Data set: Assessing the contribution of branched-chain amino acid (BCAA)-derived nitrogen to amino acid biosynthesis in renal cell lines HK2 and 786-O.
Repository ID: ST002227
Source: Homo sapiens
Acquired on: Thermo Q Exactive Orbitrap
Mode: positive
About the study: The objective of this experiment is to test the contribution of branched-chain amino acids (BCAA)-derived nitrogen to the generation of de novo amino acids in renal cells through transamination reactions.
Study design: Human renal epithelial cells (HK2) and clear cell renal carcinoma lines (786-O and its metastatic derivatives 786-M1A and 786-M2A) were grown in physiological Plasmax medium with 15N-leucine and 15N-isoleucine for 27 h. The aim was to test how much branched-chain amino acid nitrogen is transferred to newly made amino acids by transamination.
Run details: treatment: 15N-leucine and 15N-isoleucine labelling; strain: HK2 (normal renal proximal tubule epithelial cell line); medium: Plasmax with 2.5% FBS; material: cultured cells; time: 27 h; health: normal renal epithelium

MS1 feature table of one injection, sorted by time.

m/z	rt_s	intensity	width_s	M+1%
239.088	1045	2.6e5	19	-
334.863	1045	2.4e5	15	-
128.945	1046	6.2e5	11	-
128.964	1046	5.9e5	20	-
414.848	1046	3.9e5	25	-
510.849	1046	2.0e5	11	-
612.866	1046	1.5e5	19	-
185.114	1047	6.4e5	24	-
350.986	1047	6.1e5	24	-
374.856	1047	5.7e5	19	-
442.874	1047	3.8e5	9	-
656.799	1047	3.8e5	6	-
302.904	1047	3.7e5	19	-
663.845	1047	3.7e5	14	-
234.956	1047	2.9e5	14	-
528.853	1047	2.0e5	15	-
332.868	1047	1.2e5	13	-
655.329	1047	1.1e5	8	-
527.884	1048	8.2e5	18	-
698.763	1048	7.8e5	13	-
209.972	1048	6.6e5	23	-
634.818	1048	4.8e5	10	-
603.816	1048	4.3e5	13	-
687.799	1048	4.2e5	9	-
749.800	1048	4.1e5	8	-
695.848	1048	4.1e5	13	-
426.867	1048	3.6e5	14	-
480.820	1048	3.1e5	14	-
644.337	1048	3.1e5	9	-
292.920	1048	3.0e5	19	-
550.835	1048	2.8e5	9	-
559.854	1048	2.7e5	13	-
675.337	1048	2.6e5	15	86
168.922	1048	2.3e5	9	-
147.998	1048	2.2e5	8	-
593.804	1048	2.0e5	9	-
357.907	1048	1.3e5	9	-
169.005	1048	1.0e5	9	-
84.963	1048	1.0e5	19	-
727.818	1050	1.0e6	10	-
601.845	1050	8.3e5	13	-
696.817	1050	8.1e5	11	-
742.754	1050	7.5e5	13	-
581.836	1050	6.1e5	8	-
612.835	1050	6.0e5	14	-
707.809	1050	5.5e5	10	-
541.817	1050	5.1e5	9	-
539.845	1050	3.5e5	13	-
718.799	1050	3.3e5	11	-
594.801	1050	3.3e5	9	-
504.848	1050	3.1e5	5	-
408.867	1050	2.4e5	8	-
315.905	1050	1.8e5	13	-
519.836	1050	1.4e5	10	-
251.943	1050	1.3e5	18	-
674.835	1051	1.1e6	13	-
102.974	1051	9.3e5	15	-
665.817	1051	7.8e5	10	-
317.915	1051	5.4e5	13	-
705.835	1051	5.3e5	11	-
226.904	1051	5.1e5	27	-
645.808	1051	4.7e5	11	-
171.098	1051	4.5e5	18	-
227.124	1051	4.2e5	20	-
213.145	1051	3.8e5	9	-
590.853	1051	3.8e5	11	-
561.826	1051	3.7e5	11	-
605.790	1051	3.6e5	11	-
667.790	1051	3.5e5	8	-
142.966	1051	3.4e5	14	-
583.808	1051	2.9e5	8	-
497.854	1051	2.7e5	8	-
697.319	1051	2.7e5	9	-
250.948	1051	2.5e5	14	-
342.895	1051	1.6e5	16	-
579.862	1051	1.4e5	11	-
234.904	1052	8.8e5	20	-
128.961	1052	8.7e5	19	-
128.942	1052	7.6e5	10	-
128.994	1052	7.1e5	22	-
234.927	1052	6.9e5	18	-
128.962	1052	5.2e5	22	-
274.921	1052	4.3e5	16	-
236.932	1052	3.3e5	8	-
234.818	1052	2.7e5	13	-
625.800	1052	2.7e5	5	-
211.951	1052	2.7e5	10	-
104.992	1052	2.0e5	14	-
235.017	1052	1.2e5	14	-
586.783	1052	1.1e5	23	-
253.961	1052	9.2e4	14	-
425.866	1053	7.1e5	15	-
157.083	1053	6.6e5	23	-
623.827	1053	5.5e5	13	-
186.956	1053	4.7e5	16	-
528.886	1053	4.4e5	16	-
693.812	1053	3.8e5	5	-
248.930	1053	3.8e5	10	-
104.008	1053	3.7e5	13	-
747.826	1053	3.7e5	10	-
254.931	1053	3.0e5	11	-
594.831	1053	3.0e5	6	-
696.848	1053	2.9e5	10	-
735.804	1053	2.8e5	13	-
724.813	1053	2.7e5	10	-
356.912	1053	1.3e5	15	-
616.813	1053	1.2e5	14	-
127.969	1053	1.1e5	19	-
105.042	1055	5.7e5	22	-
298.921	1055	5.2e5	14	-
128.972	1055	5.1e5	6	-
382.903	1055	4.0e5	16	-
234.882	1055	3.7e5	9	-
168.924	1055	2.5e5	8	-
274.864	1055	2.5e5	9	-
234.821	1055	1.2e5	10	-
274.785	1055	9.9e4	11	-
128.912	1056	1.1e6	5	-
128.940	1056	7.4e5	20	-
168.938	1056	4.9e5	8	-
651.822	1056	4.2e5	8	-
704.804	1056	3.9e5	8	-
682.823	1056	3.7e5	6	-
609.831	1056	3.1e5	6	-
316.920	1056	3.0e5	6	-
359.894	1056	2.2e5	14	-
208.932	1056	1.3e5	8	-
608.800	1057	9.6e5	12	-
608.774	1057	7.0e5	10	-
714.765	1057	6.0e5	9	-
128.995	1057	4.7e5	10	-
736.746	1057	3.8e5	8	-
673.804	1057	3.4e5	6	-
349.194	1057	2.9e5	15	-
152.948	1057	1.9e5	9	-
626.837	1059	1.2e6	12	-
436.839	1059	9.1e5	10	-
630.782	1059	8.6e5	12	-
692.782	1059	8.2e5	13	-
652.764	1059	7.6e5	10	-
674.746	1059	5.6e5	12	-
662.814	1059	3.1e5	8	-
640.832	1059	3.0e5	9	-
318.879	1059	2.4e5	6	-
128.928	1059	2.0e5	20	-
620.821	1059	1.8e5	6	-
714.737	1059	1.5e5	8	-
710.818	1060	9.2e5	12	-
546.801	1060	8.9e5	10	-
128.914	1060	7.1e5	24	-
458.873	1060	5.3e5	14	-
584.756	1060	4.9e5	12	-
708.756	1060	2.6e5	9	-
144.945	1060	2.5e5	18	-
442.835	1060	2.1e5	10	-
330.875	1061	1.1e6	13	-
144.921	1061	6.1e5	13	-
374.891	1061	5.3e5	14	-
624.774	1061	4.6e5	10	-
398.845	1061	3.2e5	10	-
144.909	1061	3.1e5	6	-
314.889	1061	2.7e5	14	-
270.899	1061	2.6e5	13	-
144.919	1061	2.4e5	9	-
690.720	1061	2.3e5	8	-
624.748	1061	2.2e5	8	-
242.877	1061	1.5e5	17	-
558.829	1063	1.1e6	13	11
434.829	1063	9.8e5	13	-
580.810	1063	8.4e5	12	-
518.810	1063	7.8e5	12	-
664.792	1063	6.9e5	14	-
374.866	1063	5.7e5	14	-
518.785	1063	4.8e5	9	-
646.756	1063	4.1e5	8	-
668.738	1063	3.1e5	10	-
680.766	1063	2.8e5	9	-
452.813	1063	2.2e5	10	-
226.910	1063	2.1e5	13	-
480.791	1063	1.9e5	8	-
230.907	1063	1.6e5	13	-
582.809	1063	1.6e5	13	-
520.782	1063	1.5e5	10	-
229.140	1063	1.2e5	16	-
204.922	1063	1.1e5	14	-
478.792	1064	1.0e6	12	-
412.847	1064	9.5e5	13	-
456.811	1064	7.9e5	13	-
308.855	1064	7.0e5	12	-
602.792	1064	5.8e5	10	-
686.774	1064	5.0e5	9	-
540.793	1064	4.5e5	13	-
748.774	1064	4.0e5	10	-
642.810	1064	4.0e5	10	-
726.792	1064	3.5e5	9	-
562.774	1064	3.4e5	10	-
414.819	1064	2.8e5	9	-
374.826	1064	2.8e5	10	-
474.847	1064	2.7e5	9	-
730.739	1064	2.5e5	8	-
346.849	1064	2.4e5	12	-
344.838	1064	2.1e5	12	-
122.945	1064	2.1e5	14	-
180.903	1064	1.8e5	21	-
397.850	1064	1.7e5	14	-
618.766	1064	1.7e5	9	-
534.759	1064	1.7e5	9	-
482.854	1064	1.6e5	12	-
243.119	1064	1.5e5	22	-
556.766	1064	1.5e5	6	-
496.829	1065	8.5e5	12	-
98.984	1065	4.7e5	10	-
240.885	1065	3.3e5	13	-
252.895	1065	2.9e5	15	-
450.803	1065	2.3e5	13	-
534.784	1065	2.2e5	10	-
600.730	1065	2.0e5	8	-
390.829	1065	1.9e5	13	-
702.747	1065	1.7e5	9	-
390.865	1065	1.5e5	13	-
202.885	1065	1.4e5	13	-
430.821	1065	1.4e5	9	-
662.730	1065	1.3e5	5	-
257.135	1065	1.2e5	47	-
368.818	1065	1.2e5	9	-
490.821	1065	1.0e5	8	-
328.865	1066	1.1e6	14	-
322.831	1066	7.8e5	13	-
284.875	1066	6.0e5	14	-
202.891	1066	5.6e5	14	-
388.802	1066	5.4e5	12	-
144.921	1066	5.2e5	12	-
216.867	1066	5.0e5	14	-
228.006	1066	4.7e5	54	-
428.795	1066	4.2e5	12	-
80.953	1066	3.8e5	17	-
352.844	1066	3.7e5	12	-
494.766	1066	3.4e5	10	-
574.803	1066	3.2e5	10	-
428.821	1066	2.6e5	12	-
596.785	1066	2.5e5	10	-
472.784	1066	2.5e5	10	-
144.879	1066	1.8e5	17	-
144.974	1066	1.7e5	14	-
324.829	1066	1.7e5	10	-
298.812	1066	1.5e5	10	-
578.747	1066	1.5e5	8	-
340.832	1066	1.4e5	9	-
213.109	1066	1.3e5	44	-
186.923	1066	1.3e5	6	-
306.882	1066	1.3e5	13	-
327.174	1066	1.3e5	22	-
390.800	1066	1.2e5	8	-
498.828	1066	1.2e5	10	-
138.919	1066	1.1e5	14	-
202.917	1066	9.3e4	24	-
244.883	1068	4.3e5	16	-
284.866	1068	4.2e5	17	-
96.927	1068	3.5e5	16	-
144.909	1068	3.5e5	9	-
324.858	1068	2.8e5	18	-
284.836	1068	2.7e5	10	-
512.803	1068	2.7e5	12	-
144.946	1068	2.3e5	10	-
330.863	1068	1.7e5	12	-
260.856	1068	1.5e5	10	-
313.894	1068	1.3e5	12	-
307.860	1068	1.3e5	10	-
436.826	1068	1.2e5	13	-
218.895	1069	6.1e5	21	-
366.820	1069	4.2e5	12	-
178.873	1069	3.1e5	13	-
144.922	1069	3.0e5	10	-
300.840	1069	1.7e5	14	-
234.869	1069	1.5e5	15	-
366.959	1070	4.7e5	27	-
178.902	1070	2.5e5	21	-
144.976	1070	1.4e5	13	-
218.865	1070	9.6e4	10	-
406.804	1070	9.1e4	10	-
368.957	1072	1.8e5	29	-
245.978	1072	9.8e4	27	-
196.937	1072	9.3e4	12	-
219.929	1073	1.2e5	18	-
364.962	1075	5.0e5	28	12
277.094	1075	4.3e5	33	17
332.161	1075	1.8e5	77	-
201.109	1075	1.1e5	57	-
288.006	1077	1.0e5	24	-
243.980	1078	7.4e5	24	-
203.955	1078	3.4e5	64	-
198.922	1078	2.6e5	24	-
98.984	1082	7.2e5	15	-
96.957	1082	2.7e5	98	-
218.186	1082	1.2e5	41	-
232.039	1083	6.1e5	88	-
326.208	1083	1.1e5	83	-
710.074	1083	9.0e4	14	-
137.070	1084	1.6e5	107	-
129.138	1086	1.4e5	174	-
388.225	1086	1.1e5	97	-
145.985	1087	3.0e5	170	-
98.984	1088	7.9e5	6	-
137.983	1088	4.3e5	90	-
618.570	1088	1.1e5	23	-
125.070	1093	1.1e5	102	-
182.948	1094	1.1e5	54	-
122.006	1096	1.3e5	63	-
272.032	1097	1.7e5	68	-
98.984	1104	8.2e5	13	-
235.912	1105	2.5e5	129	-
146.165	1108	8.6e5	135	-
199.179	1109	9.0e4	54	-
710.930	1110	9.4e4	13	-
184.072	1111	2.4e5	169	-
618.819	1111	9.0e4	21	-
710.788	1117	1.5e5	21	-
710.075	1117	1.1e5	17	-
158.165	1119	2.7e5	58	-
139.050	1119	1.2e5	62	-
98.984	1122	8.1e5	23	-
414.848	1122	9.4e4	134	-
709.931	1126	1.5e5	5	-
203.222	1128	1.7e5	201	-
710.929	1128	1.3e5	13	-
710.502	1128	1.3e5	8	-
209.068	1128	9.7e4	112	-
618.694	1131	1.2e5	60	-
212.126	1131	1.1e5	85	-
137.058	1132	1.1e5	136	-
710.359	1133	1.2e5	15	-
199.179	1133	1.1e5	19	-
98.984	1135	8.4e5	10	-
618.818	1138	1.5e5	9	-
98.984	1144	8.6e5	9	-
327.025	1145	9.2e4	221	-
136.075	1146	7.8e5	108	-
166.064	1146	1.4e5	176	-
710.788	1153	9.8e4	20	-
618.444	1153	9.2e4	22	-
98.984	1155	8.7e5	17	-
160.180	1157	2.5e5	213	-
124.041	1157	1.2e5	138	-
212.084	1158	1.9e5	100	-
710.217	1159	1.5e5	40	-
98.984	1167	8.4e5	7	-
709.788	1168	1.1e5	37	-
212.127	1170	1.4e5	19	-
710.930	1171	1.0e5	21	-
710.360	1172	1.1e5	45	-
98.984	1174	8.1e5	7	-
123.040	1175	8.9e5	200	-
710.786	1175	1.1e5	18	-
166.049	1175	9.4e4	131	-
463.145	1176	1.4e5	215	-
618.320	1178	9.8e4	29	-
98.984	1180	8.9e5	11	-
212.060	1181	1.1e5	14	-
127.111	1187	1.3e5	238	-
175.118	1191	1.2e5	25	-
157.028	1196	2.1e5	198	-
618.820	1196	1.1e5	12	-
710.360	1199	1.1e5	42	-
710.787	1199	9.4e4	30	-
164.066	1203	7.8e5	208	-
141.050	1203	2.7e5	184	-
256.058	1203	1.4e5	126	-
159.065	1205	1.6e5	239	-
212.064	1209	1.2e5	56	-
304.229	1209	1.1e5	266	-
217.179	1209	1.0e5	55	-
98.984	1210	9.1e5	23	-
212.084	1210	2.2e5	49	-
710.074	1210	1.7e5	43	-
125.096	1210	9.2e4	234	-
122.081	1212	1.8e5	189	-
102.013	1213	9.0e4	135	-
146.165	1214	8.2e5	82	-
618.818	1214	9.8e4	7	-
98.984	1216	8.5e5	18	-
212.085	1216	2.3e5	44	-
125.037	1221	1.4e5	182	-
156.076	1221	9.6e4	81	-
144.065	1222	9.5e4	112	-
288.224	1225	1.0e6	290	-
177.112	1226	1.1e5	184	-
166.974	1226	1.1e5	84	-
236.896	1226	1.0e5	88	-
179.127	1226	9.3e4	21	-
140.021	1227	1.3e5	189	-
618.819	1227	1.0e5	10	-
236.148	1227	9.2e4	104	-
212.128	1229	1.3e5	12	-
306.253	1231	2.8e5	277	-
116.001	1231	1.3e5	168	-
304.261	1231	1.0e5	251	-
332.278	1233	4.0e5	147	-
372.064	1233	3.2e5	146	-
166.046	1233	1.9e5	183	-
82.013	1235	1.0e5	125	-
